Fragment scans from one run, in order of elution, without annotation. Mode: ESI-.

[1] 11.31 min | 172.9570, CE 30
-----
78.9580 [12.9%]
80.9623 [11.7%]
154.9466 [100.0%]
172.9573 [13.2%]
-----

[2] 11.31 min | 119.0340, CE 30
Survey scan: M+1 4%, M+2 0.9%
-----
58.0829 [38.3%]
59.0126 [100.0%]
64.0628 [42.3%]
108.0809 [38.7%]
112.8652 [37.0%]
-----

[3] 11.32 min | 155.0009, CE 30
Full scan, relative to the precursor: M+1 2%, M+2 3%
-----
59.0127 [100.0%]
-----

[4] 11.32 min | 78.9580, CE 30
-----
78.9126 [1.4%]
78.9179 [0.8%]
78.9580 [100.0%]
79.0018 [0.5%]
79.0048 [0.7%]
-----

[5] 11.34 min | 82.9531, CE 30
-----
66.9581 [4.0%]
82.9531 [100.0%]
-----

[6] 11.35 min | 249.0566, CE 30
-----
78.9580 [43.3%]
152.9950 [5.0%]
212.9622 [100.0%]
-----

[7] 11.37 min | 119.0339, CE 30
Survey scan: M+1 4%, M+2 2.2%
-----
56.0716 [100.0%]
61.4771 [91.0%]
68.8369 [87.4%]
76.2474 [95.5%]
77.5101 [92.5%]
78.4919 [87.0%]
94.0290 [96.7%]
97.2540 [91.0%]
-----

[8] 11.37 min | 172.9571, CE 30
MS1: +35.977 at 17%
-----
154.9465 [100.0%]
172.9572 [13.7%]
-----

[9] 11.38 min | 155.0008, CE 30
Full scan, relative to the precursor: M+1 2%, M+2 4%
-----
59.0127 [100.0%]
-----

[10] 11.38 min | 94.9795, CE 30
-----
76.9690 [100.0%]
94.9796 [30.7%]
-----

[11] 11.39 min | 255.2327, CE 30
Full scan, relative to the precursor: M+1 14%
-----
154.9466 [4.4%]
172.9572 [4.4%]
194.9392 [0.7%]
255.2328 [100.0%]
-----

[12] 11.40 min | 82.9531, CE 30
-----
66.9581 [3.5%]
82.9531 [100.0%]
-----

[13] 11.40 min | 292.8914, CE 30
-----
232.9243 [22.8%]
274.8808 [100.0%]
292.8914 [26.1%]
-----

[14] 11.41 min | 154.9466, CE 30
-----
59.0127 [100.0%]
154.9466 [20.2%]
-----

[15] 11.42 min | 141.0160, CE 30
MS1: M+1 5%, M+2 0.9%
-----
59.0127 [100.0%]
64.0597 [5.9%]
133.9991 [6.4%]
-----

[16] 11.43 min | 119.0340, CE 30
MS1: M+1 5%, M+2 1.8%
-----
62.5885 [71.4%]
96.3965 [86.2%]
99.0028 [84.5%]
107.5766 [89.6%]
115.8381 [100.0%]
-----

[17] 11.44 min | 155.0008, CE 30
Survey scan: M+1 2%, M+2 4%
-----
59.0127 [100.0%]
-----

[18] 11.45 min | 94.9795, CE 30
-----
76.9690 [100.0%]
94.9796 [30.8%]
-----

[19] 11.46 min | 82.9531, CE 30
-----
66.9581 [4.0%]
82.9531 [100.0%]
-----

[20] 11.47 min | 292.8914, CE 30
-----
232.9244 [21.4%]
274.8808 [100.0%]
292.8914 [24.1%]
-----

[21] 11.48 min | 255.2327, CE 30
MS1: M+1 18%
-----
154.9465 [5.2%]
172.9571 [4.9%]
194.9392 [1.0%]
236.9370 [0.8%]
255.2328 [100.0%]
-----

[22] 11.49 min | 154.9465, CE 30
-----
59.0128 [100.0%]
154.9465 [20.2%]
-----

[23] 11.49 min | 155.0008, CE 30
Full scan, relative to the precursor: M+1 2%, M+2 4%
-----
59.0127 [100.0%]
-----

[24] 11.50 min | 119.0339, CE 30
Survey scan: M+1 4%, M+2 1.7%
-----
72.7175 [88.3%]
85.5475 [100.0%]
-----

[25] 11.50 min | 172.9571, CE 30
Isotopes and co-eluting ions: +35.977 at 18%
-----
154.9465 [100.0%]
172.9572 [13.4%]
-----

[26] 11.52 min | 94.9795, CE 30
-----
76.9689 [100.0%]
94.9796 [30.5%]
-----

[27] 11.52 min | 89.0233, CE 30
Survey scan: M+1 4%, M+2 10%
-----
60.9919 [1.1%]
71.0127 [2.3%]
87.0079 [1.7%]
89.0234 [100.0%]
-----

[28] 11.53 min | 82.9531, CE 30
-----
66.9582 [3.5%]
82.9531 [100.0%]
-----

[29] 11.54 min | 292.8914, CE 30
-----
232.9244 [21.3%]
274.8810 [100.0%]
292.8915 [23.9%]
-----

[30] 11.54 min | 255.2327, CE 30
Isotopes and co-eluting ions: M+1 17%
-----
154.9466 [6.0%]
172.9572 [6.6%]
176.9287 [0.6%]
194.9391 [0.8%]
255.2328 [100.0%]
-----

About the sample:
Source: Mus musculus
MS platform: Thermo Q Exactive HF-X Orbitrap
Study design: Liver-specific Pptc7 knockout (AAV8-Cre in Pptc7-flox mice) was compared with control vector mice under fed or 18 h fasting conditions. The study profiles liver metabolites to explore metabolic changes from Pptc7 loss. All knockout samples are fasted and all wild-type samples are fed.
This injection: extract: acetonitrile/methanol/water 4/4/2; material: Liver; method: HILIC negative mode; treatment: fed (control); genotype: wild type
Project: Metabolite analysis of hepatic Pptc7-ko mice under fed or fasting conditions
